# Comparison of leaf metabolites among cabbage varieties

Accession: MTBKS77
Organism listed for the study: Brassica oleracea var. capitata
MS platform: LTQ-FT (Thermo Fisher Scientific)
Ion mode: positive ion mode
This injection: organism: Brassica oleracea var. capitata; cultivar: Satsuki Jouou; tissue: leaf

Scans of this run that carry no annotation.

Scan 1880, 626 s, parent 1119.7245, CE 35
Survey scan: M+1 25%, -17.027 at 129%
peak_mz,Abundance
1008.621,999

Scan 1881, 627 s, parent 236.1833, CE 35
peak_mz,Abundance
138.120,35
146.977,34
148.126,43
159.089,96
166.188,999
172.096,161
179.143,68
190.067,35
191.109,95
200.118,60
204.054,100
213.220,32
218.125,574
219.096,118
220.067,44

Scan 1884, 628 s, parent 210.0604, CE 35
peak_mz,Abundance
175.012,56
192.888,999

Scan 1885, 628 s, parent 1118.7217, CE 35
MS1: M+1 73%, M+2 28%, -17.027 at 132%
peak_mz,Abundance
1091.654,999

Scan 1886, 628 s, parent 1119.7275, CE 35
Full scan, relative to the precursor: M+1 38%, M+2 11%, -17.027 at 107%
peak_mz,Abundance
878.673,999

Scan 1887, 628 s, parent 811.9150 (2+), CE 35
peak_mz,Abundance
666.279,135
666.907,57
680.423,809
681.440,73
723.010,188
736.759,999
737.489,679
788.289,182
789.001,169
793.773,132
802.203,78
995.386,57
1065.553,65
1066.441,82
1164.511,104
1165.541,219
1166.569,111
1222.632,92

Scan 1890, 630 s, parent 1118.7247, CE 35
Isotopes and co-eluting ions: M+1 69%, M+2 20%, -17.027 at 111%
peak_mz,Abundance
631.249,999
1086.900,759

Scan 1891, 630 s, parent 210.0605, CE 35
peak_mz,Abundance
175.044,57
192.938,999

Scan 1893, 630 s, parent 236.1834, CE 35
peak_mz,Abundance
91.045,126
132.019,135
145.821,124
159.103,185
166.193,855
172.069,161
175.968,45
178.834,137
180.074,290
190.119,172
191.045,38
218.175,999
219.165,249

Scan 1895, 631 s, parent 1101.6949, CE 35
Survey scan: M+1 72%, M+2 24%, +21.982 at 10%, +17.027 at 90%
peak_mz,Abundance
339.152,45
485.303,152
486.171,73
504.257,60
514.137,39
607.321,66
647.322,259
665.353,999
745.350,36
891.525,58
892.411,58
970.501,57
988.486,37
1043.369,188
1083.584,247

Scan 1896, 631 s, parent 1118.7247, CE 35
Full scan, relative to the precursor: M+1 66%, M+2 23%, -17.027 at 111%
peak_mz,Abundance
654.659,105
665.295,188
906.844,999
987.583,197
1069.328,722
1089.734,87

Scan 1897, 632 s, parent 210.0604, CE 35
peak_mz,Abundance
174.925,62
192.924,999

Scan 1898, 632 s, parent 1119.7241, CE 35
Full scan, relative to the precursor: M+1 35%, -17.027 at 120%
peak_mz,Abundance
988.295,999

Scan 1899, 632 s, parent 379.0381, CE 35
peak_mz,Abundance
309.963,292
310.969,999

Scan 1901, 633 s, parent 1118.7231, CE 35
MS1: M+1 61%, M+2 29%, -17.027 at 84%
peak_mz,Abundance
608.450,79
832.202,544
1012.137,423
1086.906,659
1087.880,999

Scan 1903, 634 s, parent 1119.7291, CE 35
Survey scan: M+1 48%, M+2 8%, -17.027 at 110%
peak_mz,Abundance
583.372,999
669.358,641

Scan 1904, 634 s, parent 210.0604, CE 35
peak_mz,Abundance
175.061,57
192.949,999

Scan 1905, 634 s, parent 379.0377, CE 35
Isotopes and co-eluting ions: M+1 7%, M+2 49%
peak_mz,Abundance
309.990,305
310.970,999

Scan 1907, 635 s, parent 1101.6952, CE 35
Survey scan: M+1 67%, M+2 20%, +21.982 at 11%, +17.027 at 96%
peak_mz,Abundance
339.224,38
485.272,170
486.329,83
504.276,42
536.281,32
607.331,95
647.279,228
665.251,999
834.312,43
891.363,105
892.411,43
970.511,49
1043.499,183
1083.575,207

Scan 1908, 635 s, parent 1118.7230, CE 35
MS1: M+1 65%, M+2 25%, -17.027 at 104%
peak_mz,Abundance
962.556,834
1075.297,999

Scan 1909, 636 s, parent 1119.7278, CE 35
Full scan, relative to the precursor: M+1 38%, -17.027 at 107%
peak_mz,Abundance
506.125,401
945.684,999
1075.693,471

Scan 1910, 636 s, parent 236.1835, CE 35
peak_mz,Abundance
125.989,35
137.997,41
147.063,116
151.183,44
159.143,245
166.109,999
172.159,799
190.244,115
191.155,93
193.934,55
195.100,50
200.106,70
208.235,66
218.129,506
219.209,99

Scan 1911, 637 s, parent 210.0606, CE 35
peak_mz,Abundance
175.058,56
192.909,999

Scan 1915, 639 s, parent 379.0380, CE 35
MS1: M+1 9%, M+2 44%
peak_mz,Abundance
310.003,294
310.985,999

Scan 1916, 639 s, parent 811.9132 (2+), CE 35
peak_mz,Abundance
666.244,130
667.018,59
680.402,727
681.399,69
723.042,201
728.444,50
736.772,999
737.459,706
788.522,257
789.324,54
793.681,125
794.547,47
802.222,120
1066.501,80
1164.550,94
1165.560,225
1166.586,74
1222.641,86

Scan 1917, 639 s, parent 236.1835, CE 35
peak_mz,Abundance
142.071,31
158.980,49
166.100,299
172.152,999
179.118,115
180.186,137
181.148,41
208.157,43
218.156,483
218.976,60

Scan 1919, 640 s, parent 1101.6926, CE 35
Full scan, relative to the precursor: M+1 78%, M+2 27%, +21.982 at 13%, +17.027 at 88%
peak_mz,Abundance
339.176,43
391.297,36
485.288,165
486.243,76
504.302,39
598.339,34
607.378,95
632.392,35
647.323,288
665.238,999
745.314,36
891.440,55
892.445,91
970.534,55
988.494,48
1043.378,150
1083.598,301

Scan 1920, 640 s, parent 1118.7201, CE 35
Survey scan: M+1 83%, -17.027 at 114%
peak_mz,Abundance
1118.365,999

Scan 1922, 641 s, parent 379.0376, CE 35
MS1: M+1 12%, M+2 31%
peak_mz,Abundance
309.975,315
310.959,999

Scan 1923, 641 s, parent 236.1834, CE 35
peak_mz,Abundance
87.099,999
172.189,52

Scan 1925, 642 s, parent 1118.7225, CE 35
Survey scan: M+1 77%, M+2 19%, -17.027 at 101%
peak_mz,Abundance
946.593,738
1011.100,999

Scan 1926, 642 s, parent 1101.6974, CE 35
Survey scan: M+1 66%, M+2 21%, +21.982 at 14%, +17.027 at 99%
peak_mz,Abundance
339.271,42
485.333,163
486.347,46
504.291,61
607.161,91
632.412,42
647.374,215
665.245,999
834.367,31
891.458,63
892.463,74
970.392,32
988.469,36
1043.436,161
1083.651,267

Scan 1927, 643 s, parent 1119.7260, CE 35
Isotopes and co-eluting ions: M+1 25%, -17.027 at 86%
peak_mz,Abundance
970.006,999

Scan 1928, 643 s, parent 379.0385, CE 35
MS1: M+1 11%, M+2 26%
peak_mz,Abundance
309.946,314
310.960,999

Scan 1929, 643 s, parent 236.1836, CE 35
peak_mz,Abundance
84.091,37
152.058,41
159.015,62
166.101,325
172.168,999
218.233,166

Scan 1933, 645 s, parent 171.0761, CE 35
peak_mz,Abundance
89.110,999
125.148,34
130.077,30
135.005,66
139.116,59
153.054,368
153.896,37

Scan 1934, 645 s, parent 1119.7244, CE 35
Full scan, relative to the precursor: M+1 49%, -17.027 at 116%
peak_mz,Abundance
666.880,999
1033.640,158

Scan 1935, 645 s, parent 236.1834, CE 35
peak_mz,Abundance
87.122,999
166.171,38

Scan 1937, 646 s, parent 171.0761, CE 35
peak_mz,Abundance
72.078,130
89.102,999
111.144,33
125.080,35
130.126,44
139.087,83
153.056,466
154.079,33

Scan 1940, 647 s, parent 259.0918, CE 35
peak_mz,Abundance
130.077,999

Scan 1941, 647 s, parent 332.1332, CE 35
peak_mz,Abundance
152.078,72
170.142,87
314.096,999

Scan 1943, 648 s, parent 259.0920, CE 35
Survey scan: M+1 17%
peak_mz,Abundance
130.106,999

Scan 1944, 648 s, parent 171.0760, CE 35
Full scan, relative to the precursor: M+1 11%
peak_mz,Abundance
97.093,61
125.004,57
130.122,93
135.168,78
139.062,142
143.175,42
153.051,999
154.061,86

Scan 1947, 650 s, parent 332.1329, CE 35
peak_mz,Abundance
152.112,73
170.144,87
314.154,999

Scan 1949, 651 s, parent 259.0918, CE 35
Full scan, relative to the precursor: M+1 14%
peak_mz,Abundance
130.075,999

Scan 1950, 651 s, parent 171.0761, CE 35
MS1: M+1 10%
peak_mz,Abundance
111.096,38
125.167,97
129.167,30
130.134,94
139.030,201
141.033,31
143.130,78
150.079,46
153.030,999
154.065,78

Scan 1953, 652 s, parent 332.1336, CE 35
peak_mz,Abundance
152.122,68
170.149,75
314.136,999

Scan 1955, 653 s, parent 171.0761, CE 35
peak_mz,Abundance
89.094,999
130.105,66
139.078,54
150.075,43
153.132,543

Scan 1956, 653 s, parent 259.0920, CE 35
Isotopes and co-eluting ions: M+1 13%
peak_mz,Abundance
130.064,999

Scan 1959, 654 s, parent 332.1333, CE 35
peak_mz,Abundance
152.153,71
170.073,87
314.140,999

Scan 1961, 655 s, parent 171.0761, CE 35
peak_mz,Abundance
125.120,120
130.121,63
135.152,83
139.093,218
143.070,68
150.155,32
153.083,999
154.135,93

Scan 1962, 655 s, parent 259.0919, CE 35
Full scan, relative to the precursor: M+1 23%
peak_mz,Abundance
130.112,999

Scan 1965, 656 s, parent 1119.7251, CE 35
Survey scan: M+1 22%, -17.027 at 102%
peak_mz,Abundance
740.199,817
778.062,961
783.806,519
962.589,999

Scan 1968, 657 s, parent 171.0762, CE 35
peak_mz,Abundance
89.086,999
111.118,35
139.092,78
153.112,525
154.156,53

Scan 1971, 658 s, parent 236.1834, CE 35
peak_mz,Abundance
117.077,66
138.166,38
172.133,501
180.123,781
189.899,47
193.786,92
195.004,56
200.002,55
204.951,108
208.181,105
218.120,999
219.126,309

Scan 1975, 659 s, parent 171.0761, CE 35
peak_mz,Abundance
111.065,64
125.161,104
129.132,48
130.083,113
139.095,295
143.159,166
150.087,35
153.070,999
154.106,126

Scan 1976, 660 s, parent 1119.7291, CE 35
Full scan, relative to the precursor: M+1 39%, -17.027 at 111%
peak_mz,Abundance
987.958,999
1078.448,775

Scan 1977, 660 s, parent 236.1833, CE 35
peak_mz,Abundance
100.086,178
107.055,239
111.068,41
166.061,999
173.172,112
175.160,118
176.921,38
178.893,245
180.214,351
195.189,227
200.201,76
208.113,218
218.219,785
220.271,86
224.262,384

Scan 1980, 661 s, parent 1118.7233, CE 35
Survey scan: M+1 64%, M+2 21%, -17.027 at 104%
peak_mz,Abundance
1005.483,999

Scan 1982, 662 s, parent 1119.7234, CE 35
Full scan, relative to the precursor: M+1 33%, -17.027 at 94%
peak_mz,Abundance
910.784,999

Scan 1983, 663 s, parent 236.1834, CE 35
peak_mz,Abundance
72.987,42
102.112,267
150.971,210
159.057,215
162.064,81
172.191,155
179.128,405
180.193,999
190.104,338
191.080,165
200.181,147
214.178,98
218.094,886
219.155,247

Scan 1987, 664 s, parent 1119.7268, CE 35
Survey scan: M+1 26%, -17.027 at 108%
peak_mz,Abundance
1087.556,999

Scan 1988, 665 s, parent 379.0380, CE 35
peak_mz,Abundance
310.001,294
310.977,999

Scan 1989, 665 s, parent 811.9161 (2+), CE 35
peak_mz,Abundance
666.531,94
680.241,295
680.964,209
722.811,82
723.559,49
728.155,47
736.974,999
738.003,75
788.576,156
789.474,33
793.789,62
802.253,59
995.447,33
1066.488,65
1164.575,60
1165.540,129
1166.565,60
1222.630,63

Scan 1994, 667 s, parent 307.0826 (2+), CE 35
peak_mz,Abundance
130.097,888
242.597,231
243.237,61
269.702,330
275.647,474
298.638,999
355.057,946
356.085,70
381.062,66
409.154,105
484.101,602
485.123,49
538.135,168

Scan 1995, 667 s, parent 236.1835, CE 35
peak_mz,Abundance
86.108,999
87.112,628

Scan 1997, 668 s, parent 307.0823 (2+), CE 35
peak_mz,Abundance
130.049,999
131.104,31
231.173,32
242.762,389
269.588,345
270.250,60
275.575,421
276.245,37
298.507,970
299.146,124
355.034,942
356.049,81
381.037,57
409.156,178
484.105,481
485.091,58
538.201,156

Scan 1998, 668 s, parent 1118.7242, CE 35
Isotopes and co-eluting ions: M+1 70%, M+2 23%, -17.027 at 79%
peak_mz,Abundance
1090.644,999

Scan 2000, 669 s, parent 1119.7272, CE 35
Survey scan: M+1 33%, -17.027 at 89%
peak_mz,Abundance
526.690,999

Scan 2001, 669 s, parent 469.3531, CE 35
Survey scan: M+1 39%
peak_mz,Abundance
322.251,176
327.182,62
335.222,948
340.195,999
351.057,72
370.931,141
391.130,211
395.078,280
428.130,316
433.299,229
441.465,439
451.664,370

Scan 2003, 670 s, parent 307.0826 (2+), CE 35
peak_mz,Abundance
130.089,956
131.216,42
231.134,40
242.745,297
260.927,50
269.634,363
270.234,44
275.732,498
298.541,862
299.278,129
355.114,999
356.193,117
381.099,87
409.134,125
484.037,597
485.020,137
538.157,159

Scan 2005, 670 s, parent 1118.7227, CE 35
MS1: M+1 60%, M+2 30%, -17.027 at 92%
peak_mz,Abundance
417.582,999

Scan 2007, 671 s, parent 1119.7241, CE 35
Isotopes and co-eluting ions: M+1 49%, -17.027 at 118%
peak_mz,Abundance
1055.158,816
1101.504,999

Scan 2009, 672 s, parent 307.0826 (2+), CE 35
peak_mz,Abundance
130.131,990
131.155,35
242.700,347
269.666,347
275.723,573
298.592,957
299.209,120
355.057,999
356.123,96
381.066,65
409.110,163
484.110,726
485.172,79
538.129,168
